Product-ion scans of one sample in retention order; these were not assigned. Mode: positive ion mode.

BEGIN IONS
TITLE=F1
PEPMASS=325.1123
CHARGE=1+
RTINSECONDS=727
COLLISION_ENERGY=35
288.8015 999
270.9870 216
258.8714 127
162.9197 87
253.0605 69
306.9652 59
144.8589 51
END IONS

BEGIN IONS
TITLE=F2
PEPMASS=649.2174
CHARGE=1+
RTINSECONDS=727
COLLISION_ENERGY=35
324.9363 999
486.7598 340
288.9005 232
270.9202 45
END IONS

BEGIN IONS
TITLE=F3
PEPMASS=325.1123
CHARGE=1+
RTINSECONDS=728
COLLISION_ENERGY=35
290.9895 999
273.1166 400
290.2038 281
309.2273 274
288.8950 123
260.9514 110
271.0806 90
144.8714 84
232.7944 81
163.0493 68
254.8377 67
164.8823 62
258.3246 61
248.8603 50
267.1655 48
225.0622 48
END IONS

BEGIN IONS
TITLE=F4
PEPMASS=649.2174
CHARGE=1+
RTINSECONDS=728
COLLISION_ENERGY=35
299.0593 999
325.1153 636
326.0979 373
489.0298 261
327.1329 211
252.8194 196
621.0239 187
633.5148 116
273.1340 102
577.3047 60
END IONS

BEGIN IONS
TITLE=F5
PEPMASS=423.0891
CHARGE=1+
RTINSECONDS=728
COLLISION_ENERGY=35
324.9949 999
260.9076 514
288.7786 215
242.8377 60
END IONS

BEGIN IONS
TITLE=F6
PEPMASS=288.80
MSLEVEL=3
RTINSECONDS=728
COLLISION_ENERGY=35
271.0476 999
253.0194 768
223.0063 172
211.0169 151
243.2656 137
180.9249 133
126.9490 133
101.1049 102
241.1680 94
109.0153 81
195.0041 77
164.9167 65
144.8011 59
189.2982 56
94.8989 51
128.9730 51
106.8545 48
244.9347 47
250.8330 47
197.1986 42
206.8647 41
END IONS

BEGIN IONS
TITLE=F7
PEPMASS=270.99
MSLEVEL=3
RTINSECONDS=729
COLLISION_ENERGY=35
241.1354 999
253.1342 909
235.1640 300
192.9583 294
181.0117 262
127.0009 244
206.8976 222
213.1173 214
205.3285 212
151.0222 203
223.0901 195
217.0079 113
98.8816 109
243.0423 101
145.0670 95
195.0760 90
161.1361 76
197.0441 60
109.0320 55
96.9154 55
176.7160 51
189.2595 50
END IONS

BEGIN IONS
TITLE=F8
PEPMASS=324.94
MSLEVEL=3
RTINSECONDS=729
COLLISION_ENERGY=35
288.8962 999
258.8426 174
270.9354 146
306.9268 131
163.1893 89
144.9597 55
270.3233 45
END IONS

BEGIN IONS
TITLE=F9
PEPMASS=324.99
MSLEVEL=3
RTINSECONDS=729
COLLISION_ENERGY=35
289.0849 999
307.0062 158
211.2370 127
162.6949 76
270.7749 76
246.9497 71
END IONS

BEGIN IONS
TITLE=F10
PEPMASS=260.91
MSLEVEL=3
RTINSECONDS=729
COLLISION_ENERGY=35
242.7221 999
224.8384 957
231.4006 624
223.9969 364
194.7108 135
END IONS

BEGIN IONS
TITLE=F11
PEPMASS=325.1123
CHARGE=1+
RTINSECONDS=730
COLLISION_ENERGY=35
288.8733 999
271.0201 222
288.2240 120
258.9861 117
162.8808 106
307.0720 87
252.9598 75
144.9346 50
END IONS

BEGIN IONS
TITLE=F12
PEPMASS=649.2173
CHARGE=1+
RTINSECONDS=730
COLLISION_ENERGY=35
325.0458 999
288.9811 222
486.7418 196
271.0851 57
487.3483 55
307.0447 55
288.3108 54
540.4002 47
588.9172 43
451.1154 43
END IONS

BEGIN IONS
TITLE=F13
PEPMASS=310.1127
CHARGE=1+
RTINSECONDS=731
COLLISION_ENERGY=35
292.0314 999
274.1663 372
END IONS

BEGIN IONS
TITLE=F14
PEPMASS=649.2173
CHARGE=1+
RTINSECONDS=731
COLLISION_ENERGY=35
489.1935 999
327.0389 763
288.8622 333
541.6363 255
325.0867 164
END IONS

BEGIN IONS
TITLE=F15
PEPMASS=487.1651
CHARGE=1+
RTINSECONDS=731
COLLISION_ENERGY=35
326.0611 999
289.9901 276
325.0600 231
271.1122 210
452.4062 151
327.1665 87
427.3330 71
288.9599 62
144.9316 56
459.3151 50
END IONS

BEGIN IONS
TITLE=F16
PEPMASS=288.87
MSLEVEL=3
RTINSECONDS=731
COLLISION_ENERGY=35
271.0987 999
253.0487 787
280.4515 186
179.1121 163
243.0125 126
144.7120 120
127.0288 102
213.1143 102
198.9103 100
228.9933 86
211.2172 77
158.9918 70
225.0041 68
96.7435 54
109.0686 51
193.3036 51
258.8316 50
114.8225 44
222.4853 42
END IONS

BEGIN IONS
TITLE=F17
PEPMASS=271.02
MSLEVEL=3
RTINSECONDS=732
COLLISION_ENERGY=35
241.1156 999
253.0286 909
235.1305 274
126.9352 235
145.0912 217
193.0124 189
181.0507 120
162.8886 88
183.1460 82
243.1356 80
151.0492 65
143.1018 64
225.1507 61
169.0362 51
204.5714 48
177.1747 47
165.1472 43
END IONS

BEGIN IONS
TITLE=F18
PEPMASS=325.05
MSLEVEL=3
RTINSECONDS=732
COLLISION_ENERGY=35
289.0052 999
252.2998 295
134.8616 103
144.7518 86
217.1056 81
126.8695 70
162.9753 65
258.9652 60
253.0975 54
END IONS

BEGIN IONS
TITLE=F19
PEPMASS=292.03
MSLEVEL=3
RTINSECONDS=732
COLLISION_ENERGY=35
274.1104 999
195.9751 57
END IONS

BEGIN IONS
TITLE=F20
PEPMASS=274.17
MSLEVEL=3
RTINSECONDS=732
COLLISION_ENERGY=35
256.1276 999
214.6393 700
196.9914 631
179.1560 608
166.9708 437
232.2410 335
226.0095 275
195.9917 245
152.0409 76
181.9618 56
172.2892 42
END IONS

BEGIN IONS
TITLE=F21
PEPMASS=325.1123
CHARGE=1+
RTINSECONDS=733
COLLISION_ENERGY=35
288.9346 999
288.3337 269
271.0097 264
258.9691 133
162.8409 116
252.9822 94
307.0532 85
144.8716 68
258.2357 47
END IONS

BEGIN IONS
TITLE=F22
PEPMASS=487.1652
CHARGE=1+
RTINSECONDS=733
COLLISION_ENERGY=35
324.9638 999
289.0152 220
270.9723 84
306.9927 74
END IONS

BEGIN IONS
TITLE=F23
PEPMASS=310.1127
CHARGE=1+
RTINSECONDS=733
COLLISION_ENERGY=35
292.0479 999
274.0667 390
END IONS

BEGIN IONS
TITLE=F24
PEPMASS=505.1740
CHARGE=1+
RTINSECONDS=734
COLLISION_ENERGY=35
325.1241 999
326.0793 851
487.4480 421
486.5658 268
343.1668 129
469.1961 86
271.1614 60
307.1097 47
259.9553 43
488.2844 40
END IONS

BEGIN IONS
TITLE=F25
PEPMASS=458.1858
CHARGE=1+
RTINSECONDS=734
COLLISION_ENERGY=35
295.8054 999
439.9899 648
286.0843 528
134.0455 519
367.2321 181
188.8414 176
END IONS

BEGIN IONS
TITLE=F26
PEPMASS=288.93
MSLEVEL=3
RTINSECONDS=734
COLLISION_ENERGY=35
253.0644 999
271.0680 690
223.0548 196
243.2603 196
203.0276 161
210.9925 159
163.1476 142
242.4749 90
145.0087 74
204.8772 73
201.0504 72
187.1770 70
183.0186 66
207.0294 61
199.0698 59
124.9296 45
215.1904 44
END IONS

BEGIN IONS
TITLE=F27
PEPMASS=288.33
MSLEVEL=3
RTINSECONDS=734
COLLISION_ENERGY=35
193.0140 999
END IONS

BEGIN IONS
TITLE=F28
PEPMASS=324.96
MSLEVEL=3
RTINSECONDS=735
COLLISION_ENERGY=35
288.8142 999
307.2533 232
271.2706 161
162.9721 147
320.6209 64
277.1060 54
253.0355 50
258.3039 44
END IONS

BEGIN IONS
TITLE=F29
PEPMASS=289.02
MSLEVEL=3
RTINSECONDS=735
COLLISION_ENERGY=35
253.4333 999
242.7757 210
199.0075 130
END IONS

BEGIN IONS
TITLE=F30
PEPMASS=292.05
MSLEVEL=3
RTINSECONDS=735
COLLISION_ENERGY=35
274.0655 999
195.9116 63
250.0427 57
END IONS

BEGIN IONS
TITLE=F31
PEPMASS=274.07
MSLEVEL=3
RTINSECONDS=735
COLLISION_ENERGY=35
256.0632 999
197.0927 790
215.0285 536
166.9341 499
178.9202 482
232.0690 339
214.0571 333
238.0486 236
196.1230 201
153.9884 194
226.1031 109
170.0484 106
136.0182 86
208.0424 85
121.1075 73
202.0086 61
151.6762 53
186.1493 51
182.0062 43
155.0807 42
102.7391 41
END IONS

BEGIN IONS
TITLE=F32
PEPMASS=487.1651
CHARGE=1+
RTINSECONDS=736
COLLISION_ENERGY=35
325.0521 999
288.8333 202
450.8534 108
468.7953 96
270.9922 84
END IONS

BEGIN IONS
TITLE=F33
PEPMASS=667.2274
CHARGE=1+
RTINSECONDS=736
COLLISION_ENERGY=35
325.0746 999
288.8111 421
486.9342 269
325.8046 213
649.0378 211
648.3360 160
486.3248 109
433.1857 92
470.1189 89
324.3130 87
613.4031 70
234.7377 63
603.0990 48
343.0661 48
END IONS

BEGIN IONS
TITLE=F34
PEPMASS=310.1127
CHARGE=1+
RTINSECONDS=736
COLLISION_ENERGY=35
292.0790 999
274.1583 361
END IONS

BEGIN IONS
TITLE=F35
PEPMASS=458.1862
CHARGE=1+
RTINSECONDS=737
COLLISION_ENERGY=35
440.2399 999
333.2477 406
422.1974 190
325.1227 151
343.0176 134
313.9316 104
399.2674 83
END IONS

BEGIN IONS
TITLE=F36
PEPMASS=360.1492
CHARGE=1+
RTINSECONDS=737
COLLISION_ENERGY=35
324.9461 999
342.9798 286
342.0294 83
288.7610 80
180.0130 70
END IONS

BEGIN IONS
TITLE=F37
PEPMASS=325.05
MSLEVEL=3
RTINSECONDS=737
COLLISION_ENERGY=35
288.7552 999
134.5594 361
162.8594 218
247.2720 193
253.1238 158
259.1740 142
228.9958 121
270.9401 112
217.0154 103
END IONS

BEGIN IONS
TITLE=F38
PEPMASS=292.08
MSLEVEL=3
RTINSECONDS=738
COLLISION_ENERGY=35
274.0921 999
196.0521 71
END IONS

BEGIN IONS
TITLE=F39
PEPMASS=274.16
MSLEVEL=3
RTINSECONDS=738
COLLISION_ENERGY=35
256.0710 999
197.0343 742
166.9642 519
215.0912 430
179.0626 325
214.1063 305
196.0694 241
232.0285 194
226.0423 121
153.9671 97
177.8010 88
171.8849 69
220.1534 53
228.0950 48
185.8311 46
END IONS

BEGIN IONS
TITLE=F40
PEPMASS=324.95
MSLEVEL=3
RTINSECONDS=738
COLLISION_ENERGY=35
288.7655 999
258.8637 135
271.0677 124
222.9784 74
144.8730 71
246.8064 62
162.9211 56
279.2939 44
END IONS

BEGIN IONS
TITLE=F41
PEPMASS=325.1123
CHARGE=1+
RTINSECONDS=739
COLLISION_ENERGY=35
289.9620 999
271.9922 291
269.2104 250
288.8817 140
308.0591 83
163.0313 80
247.9660 43
144.8412 40
END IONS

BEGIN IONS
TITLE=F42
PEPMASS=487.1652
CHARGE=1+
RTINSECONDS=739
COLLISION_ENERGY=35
325.0211 999
289.1922 169
271.0380 59
258.9219 41
END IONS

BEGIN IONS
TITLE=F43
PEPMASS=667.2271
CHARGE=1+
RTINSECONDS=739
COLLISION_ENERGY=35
324.9655 999
486.8176 446
648.5490 191
486.0975 116
326.0975 104
487.9823 103
270.8660 96
289.1261 94
649.2949 70
451.2068 61
649.9308 61
307.0878 50
240.9997 44
531.4000 44
469.0080 41
END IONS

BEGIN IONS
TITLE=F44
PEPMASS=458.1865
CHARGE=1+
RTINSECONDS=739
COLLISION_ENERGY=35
440.2898 999
303.8085 349
421.3651 270
133.9955 264
442.7286 255
296.0624 211
439.2117 211
448.3179 178
295.2192 159
342.8468 133
277.9301 122
449.9665 121
429.9117 103
311.1351 90
162.8010 78
374.1880 54
END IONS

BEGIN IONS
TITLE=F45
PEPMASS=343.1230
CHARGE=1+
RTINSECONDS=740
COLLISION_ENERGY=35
324.9847 999
326.0341 625
289.9573 225
288.9470 166
324.3340 162
306.9035 105
162.9681 80
259.9884 62
228.9878 47
180.7887 45
END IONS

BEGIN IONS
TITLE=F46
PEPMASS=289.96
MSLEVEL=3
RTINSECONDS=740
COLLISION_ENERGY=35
202.8289 999
253.9685 502
271.8758 480
203.9071 319
END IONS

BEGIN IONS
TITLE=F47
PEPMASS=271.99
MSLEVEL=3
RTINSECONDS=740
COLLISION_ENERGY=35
208.1509 999
192.1214 428
144.6172 420
202.9454 309
END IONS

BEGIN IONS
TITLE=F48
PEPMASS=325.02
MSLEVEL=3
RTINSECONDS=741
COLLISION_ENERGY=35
288.5013 999
263.2486 258
188.0404 257
270.5658 220
END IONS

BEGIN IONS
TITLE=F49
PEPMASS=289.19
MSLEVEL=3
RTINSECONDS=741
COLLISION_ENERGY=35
89.8620 999
253.1164 354
127.1417 211
271.0094 156
END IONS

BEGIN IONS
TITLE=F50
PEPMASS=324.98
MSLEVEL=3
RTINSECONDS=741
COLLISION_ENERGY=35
279.1632 999
260.2245 516
217.3912 370
199.3360 359
251.1217 357
296.9133 316
END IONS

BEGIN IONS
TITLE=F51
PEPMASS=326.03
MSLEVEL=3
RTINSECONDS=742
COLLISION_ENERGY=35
289.9526 999
217.8775 392
134.7060 328
127.8801 246
272.3147 233
260.2664 183
230.0610 165
145.0566 101
END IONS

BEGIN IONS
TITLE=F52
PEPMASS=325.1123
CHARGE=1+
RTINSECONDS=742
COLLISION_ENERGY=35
289.9769 999
269.2451 396
268.3070 241
272.0401 205
308.0283 177
259.7983 164
289.3036 159
253.8746 63
145.1381 48
END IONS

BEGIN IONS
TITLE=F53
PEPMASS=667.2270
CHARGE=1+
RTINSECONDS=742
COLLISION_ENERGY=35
324.9324 999
486.5267 690
649.0029 370
487.3387 195
505.2277 172
360.8956 140
288.9348 114
325.9143 94
433.3157 82
289.9061 71
450.6718 59
306.3655 57
END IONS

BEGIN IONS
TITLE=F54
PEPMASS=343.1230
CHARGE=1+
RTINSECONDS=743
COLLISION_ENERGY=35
326.0427 999
325.0482 823
289.9651 420
162.9513 153
180.9490 112
288.8274 90
307.0806 88
272.0690 62
180.0630 50
253.9485 47
END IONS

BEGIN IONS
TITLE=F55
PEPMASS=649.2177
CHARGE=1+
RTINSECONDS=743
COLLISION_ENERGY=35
632.4427 999
479.2238 787
271.9304 418
552.2806 410
424.3030 361
392.1750 267
488.3824 230
487.4810 178
324.8776 118
532.5882 82
END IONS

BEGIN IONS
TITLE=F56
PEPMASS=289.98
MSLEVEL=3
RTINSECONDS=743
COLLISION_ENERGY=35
163.1763 999
230.2506 672
165.3366 630
253.9114 551
272.1390 420
145.7518 278
END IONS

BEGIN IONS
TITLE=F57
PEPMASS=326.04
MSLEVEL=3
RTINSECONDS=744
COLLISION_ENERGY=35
290.0455 999
301.5846 990
272.3096 605
307.4277 434
END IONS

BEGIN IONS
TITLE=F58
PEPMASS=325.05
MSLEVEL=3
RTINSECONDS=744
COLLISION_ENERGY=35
297.5375 999
279.3984 769
271.0588 711
265.1494 673
251.1379 659
222.9090 512
288.8413 495
181.1857 424
127.1559 302
295.1575 301
END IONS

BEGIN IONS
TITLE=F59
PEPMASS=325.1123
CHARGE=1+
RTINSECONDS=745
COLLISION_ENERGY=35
289.9284 999
269.1903 726
272.1118 299
259.7933 138
270.1599 93
254.0916 90
308.0330 73
162.8300 69
248.0398 48
144.9706 42
END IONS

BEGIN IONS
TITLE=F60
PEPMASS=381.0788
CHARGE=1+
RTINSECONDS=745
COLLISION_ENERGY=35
219.0312 999
201.0481 954
362.0622 393
290.9512 293
363.1514 260
231.0277 150
321.0588 83
213.0195 73
335.3603 58
344.2567 45
END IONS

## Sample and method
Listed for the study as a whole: food metagenome, blank sample
Mass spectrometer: LTQ-FT (Thermo Fisher Scientific)
Run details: food: Lactic acid bacteria beverages; organism: food metagenome
Data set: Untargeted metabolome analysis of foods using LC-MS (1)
